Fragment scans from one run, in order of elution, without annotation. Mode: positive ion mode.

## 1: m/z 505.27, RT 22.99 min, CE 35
intense (over 50%) at m/z 372.99, 211.12.
faint (up to 15%) at m/z 342.90, 193.14, 175.19.

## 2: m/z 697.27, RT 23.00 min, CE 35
intense (over 50%) at m/z 679.13, 665.29, 662.24.
moderate (15 to 50%) at m/z 678.18, 664.20, 661.41, 643.15, 528.13, 363.25, 318.18.
faint (up to 15%) at m/z 680.18, 660.43, 653.17, 647.21, 646.35, 631.34, 599.59, 557.38, 540.39, 539.32, 535.28, 490.27.

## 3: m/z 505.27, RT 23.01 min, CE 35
intense (over 50%) at m/z 374.08.
moderate (15 to 50%) at m/z 488.24, 372.98, 212.12, 211.11, 193.22.
faint (up to 15%) at m/z 497.05, 490.13, 489.11, 487.39, 474.30, 470.40, 461.88, 460.23, 425.20, 343.71, 263.24, 245.31, 204.90, 194.23, 176.26, 175.15.

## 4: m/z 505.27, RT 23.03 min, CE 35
intense (over 50%) at m/z 373.03, 211.13.
faint (up to 15%) at m/z 193.22, 175.25.

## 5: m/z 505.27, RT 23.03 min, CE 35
intense (over 50%) at m/z 374.13, 211.15.
moderate (15 to 50%) at m/z 488.27, 373.05, 212.19.
faint (up to 15%) at m/z 497.03, 489.24, 487.28, 474.18, 469.52, 462.33, 461.38, 460.27, 459.26, 445.48, 425.28, 344.19, 241.15, 194.14, 193.06, 176.14, 175.19.

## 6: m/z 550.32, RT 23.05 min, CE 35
intense (over 50%) at m/z 505.02.
faint (up to 15%) at m/z 532.34, 518.04, 506.23, 373.10.

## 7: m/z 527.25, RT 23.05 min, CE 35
intense (over 50%) at m/z 395.29.
moderate (15 to 50%) at m/z 275.17.
faint (up to 15%) at m/z 509.26, 495.29, 494.15, 483.26, 396.42, 335.19, 317.25.

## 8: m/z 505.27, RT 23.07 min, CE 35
intense (over 50%) at m/z 372.97, 211.18.
faint (up to 15%) at m/z 193.15, 175.18.

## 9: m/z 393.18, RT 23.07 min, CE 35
intense (over 50%) at m/z 375.21, 349.25, 144.96.
moderate (15 to 50%) at m/z 376.68, 374.49, 361.10, 357.24, 347.02, 329.07, 311.18, 267.23, 231.09, 150.16, 149.00, 127.04.
faint (up to 15%) at m/z 377.34, 343.44, 331.29, 330.14, 249.17, 208.19, 167.00.

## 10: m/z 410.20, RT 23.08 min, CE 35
intense (over 50%) at m/z 392.98, 127.11.
moderate (15 to 50%) at m/z 391.97, 375.10.
faint (up to 15%) at m/z 401.10, 374.27, 366.44, 365.43, 145.11.

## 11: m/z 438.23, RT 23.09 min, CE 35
intense (over 50%) at m/z 144.92.
moderate (15 to 50%) at m/z 393.01.
faint (up to 15%) at m/z 420.06, 392.12, 249.13, 127.10.

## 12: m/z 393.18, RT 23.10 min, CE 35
intense (over 50%) at m/z 144.99.
moderate (15 to 50%) at m/z 375.24, 149.04, 127.05.
faint (up to 15%) at m/z 383.74, 376.38, 374.21, 373.16, 361.19, 359.26, 357.25, 349.23, 347.15, 329.13, 311.22, 280.08, 279.04, 260.73, 249.15, 208.16, 167.04, 150.01.

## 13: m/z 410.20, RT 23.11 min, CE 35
intense (over 50%) at m/z 393.06.
moderate (15 to 50%) at m/z 392.32, 127.01.
faint (up to 15%) at m/z 401.26, 391.49, 375.19, 374.53, 364.53, 347.16, 329.09, 144.99.

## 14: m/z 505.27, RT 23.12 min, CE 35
intense (over 50%) at m/z 373.03, 211.09.
moderate (15 to 50%) at m/z 348.31, 193.07.
faint (up to 15%) at m/z 487.27, 486.52, 461.24, 459.11, 175.17.

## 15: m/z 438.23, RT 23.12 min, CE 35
intense (over 50%) at m/z 145.04.
moderate (15 to 50%) at m/z 393.00, 248.92.
faint (up to 15%) at m/z 392.31, 375.04, 231.08, 127.10.

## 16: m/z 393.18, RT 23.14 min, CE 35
intense (over 50%) at m/z 149.05, 144.96.
moderate (15 to 50%) at m/z 375.25, 374.33, 329.09, 279.10, 249.11, 127.08.
faint (up to 15%) at m/z 376.47, 373.21, 361.23, 357.24, 347.26, 344.14, 343.26, 311.22, 280.08, 260.94, 208.17, 186.01, 166.95, 150.09.

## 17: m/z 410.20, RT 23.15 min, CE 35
intense (over 50%) at m/z 392.95.
moderate (15 to 50%) at m/z 392.34, 127.21.
faint (up to 15%) at m/z 391.35, 375.00, 365.25, 364.45, 289.12, 145.07.

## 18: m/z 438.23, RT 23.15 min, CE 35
intense (over 50%) at m/z 392.75, 145.08.
moderate (15 to 50%) at m/z 249.05.
faint (up to 15%) at m/z 420.22, 375.10, 230.89, 127.05.

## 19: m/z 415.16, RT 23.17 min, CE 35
intense (over 50%) at m/z 371.26.
moderate (15 to 50%) at m/z 311.23.
faint (up to 15%) at m/z 397.25, 329.18.

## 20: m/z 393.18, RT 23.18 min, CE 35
intense (over 50%) at m/z 375.16, 149.03, 144.97.
moderate (15 to 50%) at m/z 376.29, 374.16, 373.15, 361.18, 357.16, 347.22, 344.16, 329.16, 311.25, 280.16, 279.05, 260.89, 249.11, 208.09, 167.02, 150.05, 127.14.
faint (up to 15%) at m/z 346.54, 186.19.

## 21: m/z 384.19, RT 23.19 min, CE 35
intense (over 50%) at m/z 366.83, 348.97.
moderate (15 to 50%) at m/z 331.00, 231.05.
faint (up to 15%) at m/z 348.25, 248.96.

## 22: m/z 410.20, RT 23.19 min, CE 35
intense (over 50%) at m/z 393.00.
moderate (15 to 50%) at m/z 400.89, 392.36, 374.85, 127.06.
faint (up to 15%) at m/z 391.51, 388.10, 386.31, 377.86, 366.21, 365.19, 358.63, 351.44, 350.44, 347.28, 328.80, 322.21, 321.08, 249.14, 231.16, 229.22, 145.11.

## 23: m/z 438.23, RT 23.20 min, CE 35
intense (over 50%) at m/z 392.78, 249.12, 144.98.
moderate (15 to 50%) at m/z 420.17.
faint (up to 15%) at m/z 429.15, 421.05, 403.20, 402.35, 393.99, 391.79, 375.06, 373.71, 357.38, 356.55, 231.12, 126.99.

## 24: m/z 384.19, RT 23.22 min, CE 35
intense (over 50%) at m/z 366.96, 348.94.
moderate (15 to 50%) at m/z 330.94, 231.13.
faint (up to 15%) at m/z 348.27, 249.02.

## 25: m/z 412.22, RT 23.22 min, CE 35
intense (over 50%) at m/z 377.17, 366.98, 349.07, 330.98, 231.05.
moderate (15 to 50%) at m/z 394.42, 393.52, 368.14, 248.99, 127.06.
faint (up to 15%) at m/z 395.25, 376.54, 348.39, 330.19, 313.09, 306.97, 291.28, 273.36, 227.03, 213.07, 205.16, 153.06.

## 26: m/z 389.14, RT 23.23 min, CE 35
intense (over 50%) at m/z 345.21.
faint (up to 15%) at m/z 303.25.

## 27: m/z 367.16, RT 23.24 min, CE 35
intense (over 50%) at m/z 348.87, 231.07.
moderate (15 to 50%) at m/z 330.98.
faint (up to 15%) at m/z 313.27, 310.30, 248.98, 127.01.

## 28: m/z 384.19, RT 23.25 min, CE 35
intense (over 50%) at m/z 366.94, 349.00.
moderate (15 to 50%) at m/z 330.98, 231.07.
faint (up to 15%) at m/z 348.30, 248.98.

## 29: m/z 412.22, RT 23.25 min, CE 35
intense (over 50%) at m/z 349.03, 331.02, 231.12.
moderate (15 to 50%) at m/z 377.04, 367.09, 248.98, 127.02.
faint (up to 15%) at m/z 396.23, 394.14, 368.35, 348.36, 326.30, 313.26, 312.59, 227.24, 226.51, 213.08, 205.19, 153.15.

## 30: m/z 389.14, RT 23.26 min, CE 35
intense (over 50%) at m/z 345.27.
faint (up to 15%) at m/z 303.26.

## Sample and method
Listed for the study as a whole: Medicago truncatula, blank sample
MS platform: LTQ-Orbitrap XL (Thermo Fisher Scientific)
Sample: tissue: shoot; treatment: Unlabeled; cultivar: Jemalong A17
Title: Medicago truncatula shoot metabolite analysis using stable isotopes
